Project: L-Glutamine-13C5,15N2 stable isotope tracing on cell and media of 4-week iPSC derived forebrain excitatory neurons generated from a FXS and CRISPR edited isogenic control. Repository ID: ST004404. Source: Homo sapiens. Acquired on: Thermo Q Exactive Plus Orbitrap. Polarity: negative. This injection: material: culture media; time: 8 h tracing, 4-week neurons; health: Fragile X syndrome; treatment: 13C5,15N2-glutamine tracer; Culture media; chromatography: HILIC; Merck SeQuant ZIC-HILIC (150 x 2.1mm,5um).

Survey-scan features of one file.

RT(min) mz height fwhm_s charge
5.45 133.051 2.8e6 10 -
5.45 92.024 2.5e6 6 -
5.45 136.050 2.2e6 6 -
5.45 122.975 1.7e6 6 -
5.45 108.019 1.1e6 6 -
5.47 434.172 3.9e6 17 1
5.49 82.028 3.0e6 7 -
5.49 128.034 2.1e6 14 -
5.49 82.040 2.0e6 6 -
5.49 93.008 1.7e6 13 -
5.49 235.076 1.3e6 10 -
5.52 83.024 7.8e6 14 -
5.52 110.035 1.7e6 8 -
5.52 114.055 1.3e6 6 -
5.54 237.091 3.3e8 21 1
5.54 475.191 2.0e7 18 1
5.54 79.955 1.7e6 11 -
5.54 238.090 1.6e6 21 -
5.54 259.074 1.2e6 35 -
5.56 130.086 1.7e7 17 1
5.56 94.979 4.4e6 7 -
5.56 134.048 3.0e6 21 -
5.61 106.040 3.6e7 21 -
5.61 107.035 1.1e7 8 -
5.61 91.029 4.3e6 8 -
5.61 136.051 2.3e6 7 -
5.61 82.028 2.2e6 4 -
5.61 122.975 1.9e6 8 -
5.75 497.173 2.0e6 14 1
5.75 203.082 1.8e6 17 -
5.78 107.035 1.3e7 7 -
5.82 106.040 3.4e7 9 -
5.82 91.029 5.7e6 14 -
5.82 105.045 3.2e6 10 -
5.82 121.051 3.0e6 10 -
5.82 411.057 1.2e6 10 1
5.97 107.035 2.2e7 34 1
5.97 132.056 1.1e7 57 1
5.97 157.051 5.1e6 57 1
5.97 121.051 4.4e6 50 1
5.97 150.066 3.4e6 56 1
5.97 186.078 3.3e6 50 1
5.97 162.066 2.5e6 57 -
5.97 172.062 2.2e6 31 -
5.97 198.078 1.9e6 52 -
5.97 161.046 1.8e6 36 -
5.97 137.035 1.7e6 31 -
5.97 86.023 1.7e6 56 -
5.97 119.024 1.6e6 56 -
5.97 213.089 1.5e6 40 -
5.97 96.055 1.2e6 59 -
5.97 76.003 1.0e6 24 -
5.99 106.040 4.4e7 10 1
5.99 109.040 1.3e7 56 -
5.99 83.024 1.2e7 49 -
5.99 145.051 1.1e7 49 -
5.99 91.029 7.9e6 47 1
5.99 131.035 6.8e6 57 1
5.99 148.051 5.1e6 54 1
5.99 134.035 5.0e6 54 -
5.99 120.056 4.9e6 59 -
5.99 92.024 4.8e6 49 -
5.99 118.040 4.7e6 34 1
5.99 130.040 4.6e6 34 -
5.99 171.067 4.4e6 59 1
5.99 136.051 4.2e6 49 1
5.99 82.028 4.1e6 50 -
5.99 133.051 3.9e6 57 -
5.99 159.067 3.6e6 57 1
5.99 90.008 3.6e6 56 -
5.99 123.055 3.0e6 59 1
5.99 147.067 2.9e6 57 -
5.99 82.040 2.8e6 56 -
5.99 110.035 2.7e6 49 -
5.99 99.019 2.3e6 49 -
5.99 189.078 2.2e6 57 -
5.99 144.056 2.2e6 59 1
5.99 121.040 2.1e6 57 1
5.99 146.071 1.7e6 52 -
5.99 202.073 1.6e6 56 1
5.99 111.055 1.5e6 59 -
5.99 184.062 1.4e6 43 -
5.99 111.019 1.4e6 47 -
5.99 150.030 1.2e6 34 -
5.99 135.055 1.2e6 56 -
5.99 152.046 1.2e6 49 -
5.99 114.018 1.2e6 43 -
5.99 123.019 1.1e6 36 -
5.99 138.030 1.1e6 47 -
6.09 122.035 5.0e6 56 -
6.09 124.051 3.1e6 49 -
6.09 93.008 2.6e6 26 -
6.09 108.019 2.4e6 46 -
6.09 95.024 2.3e6 56 -
6.09 149.046 2.0e6 43 -
6.09 98.023 1.8e6 64 -
6.09 173.046 1.8e6 59 -
6.09 116.024 1.8e6 33 -
6.09 146.035 1.7e6 50 -
6.09 173.082 1.7e6 43 -
6.09 108.055 1.4e6 56 -
6.09 117.020 1.3e6 24 -
6.09 174.066 1.1e6 50 -
6.09 120.019 1.1e6 49 -
6.09 191.057 1.1e6 47 -
6.11 105.045 4.2e6 43 -
6.11 163.062 4.0e6 49 1
6.11 175.062 2.8e6 54 1
6.11 187.062 2.0e6 54 -
6.11 160.051 1.9e6 56 -
6.11 177.077 1.9e6 56 1
6.11 216.089 1.5e6 54 -
6.11 210.078 1.4e6 49 1
6.11 214.073 1.3e6 42 -
6.11 201.078 1.3e6 54 -
6.11 190.073 1.3e6 56 -
6.11 158.046 1.3e6 33 -
6.11 225.089 1.3e6 20 1
6.11 200.094 1.1e6 42 -
6.11 161.082 1.1e6 57 -
6.11 183.067 1.1e6 57 -
6.11 185.083 1.1e6 59 -
6.11 212.094 1.0e6 40 -
6.11 166.061 1.0e6 43 -
6.13 164.046 1.2e6 54 -
6.16 196.062 1.0e6 50 -
6.18 228.089 1.1e6 26 -
6.25 81.044 3.3e6 50 1
6.25 107.024 3.0e6 49 -
6.25 138.066 1.7e6 49 -
6.25 125.035 1.6e6 47 -
6.25 97.039 1.5e6 49 -
6.25 94.003 1.5e6 24 -
6.25 134.071 1.2e6 59 -
6.35 106.040 3.5e7 6 -
6.37 116.071 1.1e7 16 1
6.47 172.957 1.8e6 70 -
6.51 106.040 3.4e7 10 -
6.61 114.055 2.8e6 24 -
6.63 105.045 2.6e6 20 -
6.71 180.066 1.3e7 14 1
6.73 383.123 1.7e6 11 1
6.73 170.996 1.5e6 17 -
6.73 354.032 1.0e6 12 1
6.85 106.040 2.7e7 7 -
6.87 91.029 4.9e6 17 -
6.92 94.979 5.4e6 90 -
7.02 367.106 1.7e6 10 1
7.04 106.040 2.1e7 10 -
7.18 91.029 4.3e6 11 -
7.18 226.996 2.4e6 11 1
7.18 197.807 1.4e6 10 -
7.18 179.056 1.1e6 20 -
7.21 215.032 9.2e6 11 1
7.21 80.915 2.2e6 13 -
7.21 78.918 1.8e6 13 -
7.26 107.035 1.2e7 10 -
7.26 135.029 9.7e6 9 1
7.26 83.024 7.9e6 27 -
7.26 136.051 3.8e6 11 1
7.26 93.008 2.7e6 10 -
7.26 208.934 2.7e6 11 -
7.26 165.040 2.5e6 9 1
7.26 210.931 1.1e6 10 -
7.28 245.043 1.6e6 10 1
7.28 164.038 1.1e6 14 -
7.30 284.049 1.9e6 13 -
7.33 285.046 7.0e6 13 1
7.33 286.912 1.4e6 22 -
7.35 217.048 3.5e7 16 1
7.35 181.071 7.8e6 14 1
7.35 92.927 2.5e6 16 -
7.35 207.068 1.5e6 14 1
7.40 128.891 2.8e6 20 1
7.40 232.925 1.5e6 22 -
7.42 130.888 3.2e6 20 1
7.42 94.924 1.8e6 19 -
7.50 117.018 2.6e6 7 -
7.50 142.050 1.5e6 12 -
7.50 112.984 1.2e6 7 -
7.54 96.968 8.6e6 23 -
7.54 128.034 5.6e6 29 -
7.54 98.966 3.4e6 22 -
7.54 92.927 2.8e6 9 -
7.54 129.018 1.2e6 14 -
7.57 319.007 2.6e6 6 1
7.57 309.096 2.5e6 5 1
7.57 283.030 2.2e6 6 1
7.57 280.104 2.2e6 10 1
7.57 308.099 1.0e7 6 1
7.59 106.040 2.0e7 21 -
7.59 131.035 3.0e6 21 1
7.61 215.032 9.2e7 13 1
7.61 101.023 1.6e6 7 -
7.61 226.996 1.2e6 6 1
7.64 142.050 2.3e6 20 1
7.64 197.807 1.0e6 9 -
7.67 283.265 1.7e6 173 1
7.73 91.029 2.5e6 11 -
7.73 101.023 1.9e6 7 -
